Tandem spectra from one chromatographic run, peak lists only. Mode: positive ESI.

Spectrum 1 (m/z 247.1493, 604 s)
mass	rel. int.
124.0610	100
125.0635	11
148.0622	3

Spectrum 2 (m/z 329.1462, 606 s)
mass	rel. int.
90.9471	7
124.9965	13
129.9137	7
135.0880	9
137.0327	14
162.8836	11
164.0542	7
166.0651	6
172.9610	6
173.1296	5
175.9369	6
177.0759	11
191.0181	10
193.0458	7
197.0232	9
197.0596	8
199.0135	7
212.0585	5
213.0582	6
225.2041	10
241.0501	8
245.0945	7
256.1132	7
259.1089	4
260.0416	8
267.1068	9
269.1262	7
271.0730	10
273.1291	6
295.1380	5
299.1566	6
311.2574	7
327.0585	5
327.1274	31
327.1840	20
329.1466	100

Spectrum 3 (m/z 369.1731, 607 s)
mass	rel. int.
95.0556	13
118.9831	12
125.0003	30
160.9985	13
164.0577	14
165.0319	14
177.9950	17
179.0526	16
179.0856	12
180.0532	15
181.0629	23
183.0420	34
195.0814	19
196.0465	15
197.0573	17
205.0733	16
207.1261	18
209.0553	12
219.0829	12
223.0762	28
225.0469	17
231.0458	24
235.1168	27
237.0937	49
286.0201	14
286.1125	14
293.1231	13
309.1423	35
311.1354	16
314.2901	12
321.9333	15
324.8730	17
325.3529	12
328.9708	12
329.1982	12
367.1620	100

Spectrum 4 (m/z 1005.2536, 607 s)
mass	rel. int.
137.0359	7
146.9808	7
158.9434	10
200.9324	7
243.0031	6
266.9845	6
277.0930	9
278.1004	7
302.0371	8
342.9734	10
345.1913	7
351.1342	8
356.0550	7
373.1039	7
391.2414	8
412.0616	7
423.1980	7
432.0791	10
437.1519	7
489.3215	7
603.4778	7
631.2136	7
655.3001	7
685.3239	6
697.4337	7
822.9064	7
853.3528	8
938.0078	7
968.9679	8
1000.1039	7
1001.2732	7
1002.7681	7
1003.0028	8
1003.2473	87
1003.7085	7
1005.2499	100

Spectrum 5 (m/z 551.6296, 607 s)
mass	rel. int.
165.0678	2
207.0825	2
221.1050	2
225.1081	2
234.0654	1
255.0624	2
272.1064	1
281.0590	2
292.1128	2
296.3260	4
298.3351	28
299.3400	5
305.1644	1
323.1406	3
325.1151	2
331.1833	1
377.2752	2
380.9227	1
387.1479	1
394.1761	2
458.2862	2
463.3353	1
488.0736	1
491.3075	1
549.2605	2
549.3085	2
549.6786	1
551.6316	100

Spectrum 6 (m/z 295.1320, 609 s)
mass	rel. int.
80.9160	8
82.9165	5
83.0532	7
90.9454	44
97.0325	6
123.0553	3
135.0519	9
137.0347	5
138.0424	8
142.0594	7
158.9406	47
159.0917	5
160.9962	5
168.9606	6
177.0657	10
178.0716	6
179.0466	5
183.0389	5
195.0842	6
209.0595	6
211.0767	7
221.1009	12
223.0813	14
226.9129	5
226.9348	30
235.1141	18
237.0930	41
239.0821	6
253.2552	6
277.0902	4
279.1096	5
281.0308	4
292.7058	4
293.1305	25
293.2127	10
295.1361	100

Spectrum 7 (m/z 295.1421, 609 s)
mass	rel. int.
86.0638	6
90.9466	36
102.9846	8
113.0827	9
123.0185	8
123.0548	7
158.9414	65
163.0509	5
177.0638	14
179.0461	36
180.0548	12
181.0746	6
195.0556	9
195.0826	6
196.0847	6
203.1295	6
207.0457	5
207.0802	10
223.0850	11
224.0686	6
226.9340	18
235.1133	7
236.0721	8
237.0486	6
237.0963	19
238.1011	6
251.1175	7
254.2751	5
254.9659	6
277.2004	7
280.1822	6
293.0810	6
293.1202	12
293.1605	27
293.1924	14
295.1423	100

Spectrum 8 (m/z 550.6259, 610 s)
mass	rel. int.
121.0365	1
158.9433	1
175.0219	1
234.1161	1
237.0961	1
251.0991	1
268.9852	1
277.1234	1
296.2968	1
296.3226	2
298.3351	10
299.3342	2
300.3457	1
467.2472	1
481.1858	1
487.9886	1
491.2567	1
502.9592	1
503.2461	1
547.3679	1
548.3546	1
548.3813	1
550.6274	100

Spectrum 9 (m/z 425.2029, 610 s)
mass	rel. int.
90.9489	13
123.0162	38
124.9981	19
134.9818	13
137.0333	19
137.1069	14
139.0434	13
147.0592	15
165.0327	27
179.0491	44
179.0867	22
191.0110	22
198.8450	15
205.0361	13
209.0637	14
219.1167	16
223.0800	22
235.1107	20
237.0925	31
251.1116	36
253.1253	16
254.1260	17
266.1106	15
273.0479	14
277.1283	20
278.7980	13
293.1200	13
295.1412	29
330.1339	13
353.1783	28
357.0925	14
359.0628	20
363.1756	16
423.1481	33
423.1966	100
423.2343	49

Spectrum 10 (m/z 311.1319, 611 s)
mass	rel. int.
80.9143	16
96.8914	15
106.9843	16
121.0274	21
123.0193	74
125.1090	15
133.0784	15
140.0538	16
154.1028	17
158.1689	20
163.1318	24
169.0210	14
173.9886	16
179.0500	27
180.0833	24
181.0616	24
184.9735	19
191.0457	17
193.1001	18
203.0731	18
205.0493	17
205.1037	16
209.0933	14
237.0938	17
243.1197	17
244.9292	14
246.0941	17
250.1314	19
253.0949	24
253.1269	29
255.0458	14
258.0264	16
268.2849	15
294.9570	16
309.1178	100
309.1574	64

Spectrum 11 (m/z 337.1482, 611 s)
mass	rel. int.
83.0548	37
90.9407	25
98.0752	26
106.8846	29
110.9778	25
111.0592	26
114.0640	53
121.0344	27
121.0752	22
122.0802	34
123.0585	21
125.0719	23
139.0579	25
142.0937	31
146.9774	22
153.1422	27
163.0511	23
167.0885	38
167.1202	33
170.9436	25
179.1598	25
209.0576	29
233.0644	29
235.1469	24
239.0699	25
271.1176	23
277.1294	50
279.0807	25
282.2576	29
298.0829	24
303.2967	38
318.9136	25
322.3216	24
335.1268	30
335.1675	100
335.1930	69

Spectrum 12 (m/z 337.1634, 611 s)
mass	rel. int.
83.0549	35
97.0678	35
98.0322	20
111.0875	18
114.0635	20
123.0143	26
124.0609	19
125.0711	33
137.0313	36
148.0272	19
161.9572	22
163.0527	24
169.0291	22
193.0647	51
198.1688	19
203.0769	25
209.0614	38
212.9924	22
213.0994	19
217.1039	19
219.0687	21
249.1554	26
263.1454	30
275.0933	19
277.1285	21
279.1123	30
279.1457	44
303.1040	23
303.2935	26
321.2886	20
322.3026	20
334.9391	22
335.1385	100
335.1780	35
335.2037	32
335.2917	37

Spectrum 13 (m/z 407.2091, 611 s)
mass	rel. int.
83.0285	36
90.9458	30
119.9349	30
123.0218	35
123.0608	47
126.9476	29
132.9384	30
139.0443	29
175.0902	30
176.9944	30
184.8683	29
185.8778	35
198.1258	32
205.0690	31
237.0900	86
238.0988	37
238.9341	31
246.1752	38
251.0090	35
277.1341	51
291.1356	43
312.1531	31
331.1807	29
333.1540	30
339.0304	45
339.1289	31
348.1890	36
349.1549	29
349.1845	42
351.1736	46
379.0595	29
382.2300	30
389.3578	33
405.1652	100
405.2034	44
405.2460	38

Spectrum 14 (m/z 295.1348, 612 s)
mass	rel. int.
82.9144	10
82.9780	10
90.9479	46
121.0301	10
123.0207	22
123.0547	10
124.0050	11
131.0591	12
137.0324	13
137.8951	12
139.0473	10
141.0623	14
158.9426	40
163.1238	9
177.8323	16
179.0479	15
179.0780	9
191.0430	11
221.0998	13
223.0729	11
226.9415	20
228.9872	14
235.0718	9
235.1160	51
235.2348	10
237.0615	12
237.0933	77
244.9153	9
249.0840	15
253.0592	15
254.2676	17
293.0947	9
293.1262	27
293.1586	28
293.2022	15
295.1371	100

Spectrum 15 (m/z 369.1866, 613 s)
mass	rel. int.
80.9175	17
81.0382	11
90.9459	10
95.0218	10
100.0831	12
107.9435	11
111.0895	9
120.9617	10
123.0156	31
138.0381	10
139.0136	10
151.0873	10
154.0671	12
179.0479	14
179.0804	14
181.0596	25
189.0354	9
198.9830	10
237.0932	31
248.9432	9
271.0985	10
281.0926	10
281.1159	10
295.1313	11
301.0852	9
302.1335	11
311.1057	9
311.1380	21
311.1821	17
321.1453	9
326.0252	10
329.1104	11
330.9789	12
367.1605	97
367.1930	32
369.1821	100

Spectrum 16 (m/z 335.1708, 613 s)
mass	rel. int.
80.9171	10
82.9128	19
110.0428	10
123.0136	26
128.0779	10
162.9745	10
194.0695	12
198.9745	14
198.9900	13
205.0278	9
205.0665	19
205.1790	11
206.1504	9
207.1240	12
215.0163	14
222.0609	9
222.8049	10
237.0952	13
245.0968	10
266.0991	11
267.1095	27
268.0067	12
269.1276	18
276.1084	11
277.1279	31
277.2737	9
278.9822	13
279.1176	12
280.1136	9
292.1100	12
321.1739	9
333.1206	23
333.1490	57
333.1919	42
333.2687	13
335.1718	100

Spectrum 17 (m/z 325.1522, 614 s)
mass	rel. int.
90.9479	100
99.0526	9
113.0447	8
120.9618	7
124.0599	11
139.0520	13
142.1335	9
155.1191	8
158.9398	29
175.0878	15
179.0462	9
183.0497	16
190.9548	8
191.0092	21
193.0700	7
195.0762	7
197.0995	9
207.0494	7
209.0584	8
215.8719	9
219.1927	9
221.1003	11
237.0917	14
238.1038	11
247.0824	8
256.9418	9
258.8852	9
265.0881	9
268.2332	9
269.0971	11
295.1028	8
302.9311	9
323.1056	14
323.1339	44
323.1779	20
325.1524	50

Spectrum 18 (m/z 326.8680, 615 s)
mass	rel. int.
82.9792	17
90.9461	88
94.0089	15
113.0291	25
123.0201	38
132.9625	19
136.0245	14
137.0330	26
138.0396	16
139.0132	34
152.9887	15
158.9433	35
159.9458	20
174.9873	18
179.0829	15
181.0618	14
191.0061	32
193.0642	31
197.0603	23
197.0929	16
200.9376	14
237.0944	19
239.0800	15
243.0420	17
251.1192	15
253.1315	15
267.0055	17
267.1105	20
269.1284	18
269.2184	17
284.3282	20
307.0285	20
325.1202	18
325.1532	100
325.1949	17
325.3251	22

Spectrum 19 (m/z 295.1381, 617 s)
mass	rel. int.
80.9176	5
83.0511	6
90.9476	22
97.0718	5
98.8893	5
107.9413	7
123.0105	5
123.0513	5
126.9511	6
151.0202	5
158.9417	40
159.9539	4
165.0254	4
168.9650	6
177.0714	5
179.0485	9
181.0624	6
186.1016	5
195.0727	5
205.1821	5
221.0961	7
226.9335	22
235.1173	12
236.0872	5
237.0607	4
237.0943	27
238.0866	5
247.0739	6
251.1093	5
254.2733	12
259.0798	5
278.1533	5
278.2123	5
293.1225	19
293.1646	9
295.1389	100

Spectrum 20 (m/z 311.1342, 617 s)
mass	rel. int.
79.9916	7
86.0296	6
88.0424	5
123.0158	16
125.1108	10
151.0459	6
158.9371	7
169.0275	5
181.0652	19
182.0706	5
184.9586	5
185.0991	5
191.0799	7
195.0791	12
209.0663	9
210.1064	6
223.0798	5
224.0847	7
226.9382	14
227.0080	7
228.1756	7
233.2097	7
237.0796	6
237.0999	18
240.9984	6
251.1160	12
256.1093	7
267.2112	9
268.2816	26
272.1332	6
275.1026	8
278.1331	6
309.1247	33
309.1543	36
309.1917	16
311.1350	100

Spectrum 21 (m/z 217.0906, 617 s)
mass	rel. int.
80.9173	23
82.9142	8
90.9468	10
114.9914	2
131.9767	2
132.9639	1
144.9561	2
148.9157	3
148.9602	2
150.8548	1
160.9978	2
174.0315	2
198.1695	2
202.9873	3
217.0876	100

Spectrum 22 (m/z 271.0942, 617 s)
mass	rel. int.
124.0567	73
137.0349	59
141.0634	63
146.0077	38
146.9817	53
156.0784	70
170.9371	61
172.0622	42
186.2001	100
187.2003	50
188.9952	44
198.9345	45
205.0325	28
219.1897	59
230.1209	55
236.2002	52
269.1214	44

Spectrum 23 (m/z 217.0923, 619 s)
mass	rel. int.
80.9169	100
82.9141	11
90.9466	55
103.9789	5
148.0550	4
148.9132	6
148.9950	7
170.0033	6
202.0373	5

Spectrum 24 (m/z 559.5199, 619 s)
mass	rel. int.
123.0115	9
124.0655	8
132.9599	7
147.9738	6
175.0139	5
197.0562	9
205.0330	6
209.0631	6
216.8994	7
219.0912	6
241.0236	6
242.9441	6
255.1060	13
275.0697	7
295.1056	6
295.1376	7
307.1409	10
309.0252	6
314.0663	6
315.9633	7
339.0967	6
351.1716	14
355.0594	6
390.2291	8
394.2258	6
407.1709	8
436.9828	6
452.0756	6
489.2035	7
524.3354	5
525.3912	7
537.0020	6
557.2940	16
557.4108	5
557.9687	9
559.5142	100

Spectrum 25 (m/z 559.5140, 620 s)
mass	rel. int.
90.9468	14
99.0516	9
101.0402	18
123.0148	14
153.0692	9
158.9458	11
181.0649	14
197.0341	13
216.9041	13
226.9344	17
240.1216	8
275.1566	11
284.9587	8
297.1144	12
311.0749	8
344.9927	8
353.0197	9
357.0862	10
376.2144	9
379.2017	9
398.1783	8
399.2228	8
403.1688	12
419.1078	9
423.1927	9
442.0825	10
501.2345	9
525.0304	9
556.2656	9
557.2407	16
557.2839	18
557.3239	20
557.3887	10
557.4300	9
557.4877	12
559.5157	100

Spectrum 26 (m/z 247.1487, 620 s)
mass	rel. int.
124.0608	100
125.0647	10
247.1500	11

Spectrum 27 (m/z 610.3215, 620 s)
mass	rel. int.
80.9148	66
123.0158	78
197.0578	32
205.0676	38
226.9328	49
237.0896	50
249.0982	56
279.1862	38
281.0432	49
285.1177	39
295.1439	44
302.9792	42
308.1076	34
309.1506	70
325.1503	50
331.1708	38
343.0739	48
349.1616	58
350.1585	33
351.1357	34
353.1510	45
361.1459	33
381.1419	50
383.1926	40
435.3300	37
542.2306	33
545.2571	33
551.3414	38
562.9755	34
607.0457	38
607.3171	100
607.4009	51
608.3370	50
608.4091	41
608.4830	36
608.6450	36

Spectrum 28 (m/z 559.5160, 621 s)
mass	rel. int.
115.0586	7
148.9328	7
148.9593	12
163.0550	8
184.9621	7
194.0689	11
207.9330	7
217.0867	6
226.9355	7
245.0996	12
249.0994	7
253.0410	7
257.0890	8
265.0934	7
268.9496	6
279.1152	8
281.1178	7
285.0936	7
287.0213	7
288.1465	7
289.1366	6
311.1353	7
311.1745	7
317.0074	8
365.1777	8
460.3345	6
472.1993	7
475.1668	6
501.3462	6
513.3789	7
544.7991	8
557.2957	19
557.3417	10
557.3739	13
557.4581	15
559.5149	100

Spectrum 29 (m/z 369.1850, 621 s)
mass	rel. int.
80.9164	19
91.0236	14
123.0176	14
124.0143	10
137.0324	17
155.0864	18
163.0520	45
164.0548	9
165.0648	15
169.0250	10
179.0442	15
181.0619	17
202.9589	17
205.0689	10
209.0637	18
225.0988	11
234.9996	10
235.1124	22
237.0968	29
238.1003	11
242.9230	10
245.0615	14
251.1123	16
253.0848	12
267.1125	14
282.9355	12
301.1321	12
305.1673	16
309.1885	10
309.2331	9
313.2022	9
315.1073	11
323.0081	11
326.0723	15
367.1659	100
367.2077	33

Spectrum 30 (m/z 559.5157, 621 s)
mass	rel. int.
115.0517	3
124.0599	3
132.9630	5
139.0861	3
155.0815	3
158.9407	6
167.0547	5
170.9474	3
173.0368	3
184.8696	5
184.9567	5
209.0630	4
218.9068	9
226.9392	5
241.0574	3
251.1133	5
256.0744	3
265.0910	3
277.1209	3
287.1216	3
297.1207	3
311.1342	4
313.1487	8
319.1057	3
333.0413	3
423.1947	4
443.2159	3
499.3682	3
514.2571	3
521.0131	3
556.2913	4
557.2895	17
557.4995	3
559.5159	100

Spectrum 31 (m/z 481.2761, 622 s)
mass	rel. int.
79.9920	43
80.9157	69
113.0360	44
146.9802	71
173.0660	47
176.9934	63
181.0631	92
183.0392	45
191.0241	52
198.9752	43
207.0492	47
216.9074	47
221.0982	52
223.0758	58
228.9310	47
235.1187	84
237.1016	53
249.1043	51
251.1111	65
265.0887	69
265.1321	47
279.1193	96
289.1455	46
293.1317	47
294.2064	44
295.1059	50
303.1870	46
309.1639	49
369.1821	99
407.1966	61
411.0715	45
423.1953	52
479.1776	52
479.2528	100
479.2872	82
479.3315	45

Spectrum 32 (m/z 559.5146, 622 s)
mass	rel. int.
112.0241	3
144.9984	3
146.0647	3
178.0838	4
181.0646	3
184.0482	3
208.0917	3
215.9761	3
221.1064	3
226.9422	4
243.8328	3
254.0848	3
255.1023	3
269.1282	4
287.1346	3
295.0959	4
302.0883	3
311.1377	4
320.2157	3
352.1685	3
359.0916	3
377.2242	3
391.2059	3
394.0941	3
425.2094	3
427.1906	3
485.3536	3
492.9915	4
516.7043	3
556.2961	3
557.2043	4
557.2928	9
557.3094	11
557.4863	8
557.5723	3
559.5169	100

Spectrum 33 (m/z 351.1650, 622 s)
mass	rel. int.
123.0156	61
132.9627	26
136.0259	25
138.0039	12
158.9462	13
163.0422	13
173.1096	17
177.1043	12
179.0446	12
179.0826	19
184.9577	15
191.0138	15
193.0273	12
193.0661	11
198.9733	15
211.0726	14
216.9061	19
225.0974	12
235.2934	12
237.0906	19
251.1169	20
270.0592	16
275.1792	19
283.1085	19
289.2000	12
291.1461	26
293.1259	38
295.1305	11
305.0776	12
311.9286	12
349.0719	13
349.1102	13
349.1621	24
349.2143	42
349.2655	20
351.1671	100

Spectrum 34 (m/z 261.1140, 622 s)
mass	rel. int.
90.9419	3
124.0642	5
132.9615	2
146.9882	4
149.0351	3
164.0023	3
179.0751	3
187.0589	3
191.9576	3
192.0127	2
192.1059	4
193.0423	2
205.0323	8
205.0662	3
220.9936	4
261.1176	100

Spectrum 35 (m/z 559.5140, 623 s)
mass	rel. int.
123.0150	5
159.9710	2
165.0296	2
181.0625	6
191.0444	2
193.0664	3
197.0599	3
209.0568	5
211.0839	2
237.0604	2
271.1316	3
282.1253	2
296.1461	4
297.1232	2
310.1207	2
311.1498	2
314.1619	3
327.1392	4
345.0762	2
357.2069	3
409.1580	2
421.3096	3
431.2372	2
448.0370	2
448.9517	4
469.1854	2
501.2169	2
516.9663	3
518.9885	3
521.3313	2
529.4384	2
556.3170	3
557.2869	11
557.3801	2
557.4290	2
559.5159	100

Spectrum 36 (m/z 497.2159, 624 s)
mass	rel. int.
80.9151	40
90.9444	29
123.0154	82
133.9576	23
156.9639	33
158.9424	41
164.0604	24
177.0664	32
178.0729	38
184.9641	24
193.0642	52
197.0594	27
209.0651	23
219.0810	49
220.9763	25
226.9331	82
235.1136	24
239.0748	33
251.1490	25
253.0871	26
293.1221	28
294.9636	27
297.1218	29
311.1332	30
313.0474	24
321.1756	24
327.1375	30
377.1452	37
381.1387	26
429.2393	24
494.3079	32
494.5684	79
495.2051	92
495.2546	100
495.2985	51
495.5667	29

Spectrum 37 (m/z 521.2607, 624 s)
mass	rel. int.
82.9162	21
124.0169	21
140.0898	23
142.0664	21
161.0740	21
163.0502	37
181.0645	40
195.0778	49
209.0611	31
215.1061	23
221.0994	42
226.8690	24
226.9453	30
235.0864	32
253.0901	26
259.0781	23
271.3060	23
279.1507	38
293.1586	28
305.1811	24
315.1777	28
323.0680	24
331.1000	25
333.1559	35
341.1710	22
350.9522	23
352.9530	24
383.1600	28
390.2032	43
431.3174	42
461.2782	26
481.2509	28
518.2896	33
519.2792	100
519.3425	22
521.2567	85

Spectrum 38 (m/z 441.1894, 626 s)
mass	rel. int.
81.0003	21
117.9372	20
121.0397	19
123.0177	44
124.0607	21
129.0443	17
153.0267	18
171.0937	17
183.0378	20
191.0873	16
193.0654	20
211.0753	30
218.9048	16
220.9941	22
223.0772	40
225.0545	19
233.0583	20
235.1114	23
239.0707	28
251.1068	63
253.1295	23
255.1071	38
257.0169	18
267.1046	28
272.9333	19
281.0435	19
286.9725	16
287.0341	18
297.1122	28
303.0524	35
323.1770	22
326.1582	19
368.1675	21
438.2453	29
439.1916	100
439.2231	91

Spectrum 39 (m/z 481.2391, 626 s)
mass	rel. int.
80.9161	15
121.0346	14
123.0168	17
137.0358	12
139.0469	9
179.0822	9
183.0413	15
193.0653	14
209.0598	17
219.0740	15
225.0163	9
235.1185	11
237.0880	24
249.1003	9
251.1113	11
252.1160	9
253.0958	19
267.1100	18
295.1382	11
307.1686	12
309.1174	12
311.1529	12
337.1553	13
351.1625	13
367.1645	10
397.1913	12
407.1996	9
409.1478	11
419.1902	9
421.2046	15
433.1730	15
478.3430	9
479.2114	50
479.2531	48
479.3054	32
481.2426	100

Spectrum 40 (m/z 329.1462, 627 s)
mass	rel. int.
82.9777	6
90.9473	8
91.9486	8
92.9509	7
93.0004	6
95.0156	12
123.0144	6
124.0618	6
137.0333	27
138.1003	6
139.0477	10
181.0207	6
181.0754	8
183.0423	44
183.9884	8
188.9928	7
192.9497	6
195.0802	6
195.1125	7
196.0883	7
197.0653	11
223.0730	7
225.0631	6
255.1056	11
256.1075	6
259.0027	7
261.1137	6
262.9240	7
271.1076	7
272.1135	8
283.0612	8
310.1062	8
327.1324	11
327.1662	30
327.2089	7
329.1436	100

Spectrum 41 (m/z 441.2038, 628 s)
mass	rel. int.
119.9862	14
123.0174	31
123.0503	28
126.9501	14
132.9650	13
137.0304	55
138.0375	13
141.0693	15
163.9657	14
166.9460	13
177.0645	27
181.0593	18
187.0531	16
193.1065	16
197.0523	14
207.0804	14
209.1022	13
223.0786	14
225.0753	14
239.1148	16
242.1185	15
245.0237	12
245.0789	13
253.0955	14
271.0945	12
287.1322	14
291.1841	14
295.1492	18
315.1768	18
317.1243	14
317.1887	13
381.1753	15
407.0954	13
439.1899	27
439.2175	27
441.2018	100

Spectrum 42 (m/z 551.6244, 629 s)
mass	rel. int.
133.0016	1
166.0374	1
200.9597	1
205.0651	1
207.0813	2
237.0852	2
279.0705	2
298.3317	18
299.3376	5
300.3385	1
309.1567	1
323.1402	2
323.1717	1
326.9914	1
353.1410	1
385.1734	2
548.6157	1
549.2659	3
549.3755	2
549.8318	2
551.6302	100

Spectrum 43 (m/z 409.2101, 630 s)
mass	rel. int.
123.0136	12
148.9566	8
161.1109	9
165.0702	10
167.0546	9
177.0747	10
195.0804	7
202.9973	7
204.9677	8
215.0175	10
219.0817	7
223.0778	18
225.0431	8
235.0410	10
237.0969	19
281.0955	10
291.9402	7
293.1227	10
293.1484	11
295.1423	10
297.1521	7
303.1738	8
304.2238	7
339.1597	9
340.9495	14
351.0215	8
351.1761	16
352.9838	8
353.1547	9
361.1129	8
361.1953	8
365.0437	8
407.1340	11
407.1975	49
407.2278	56
409.2116	100

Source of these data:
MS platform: maXis
Run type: standard
Dataset: 20200205 FecalKit LCMS Evaluation
Tags: fecal, swabs
Repository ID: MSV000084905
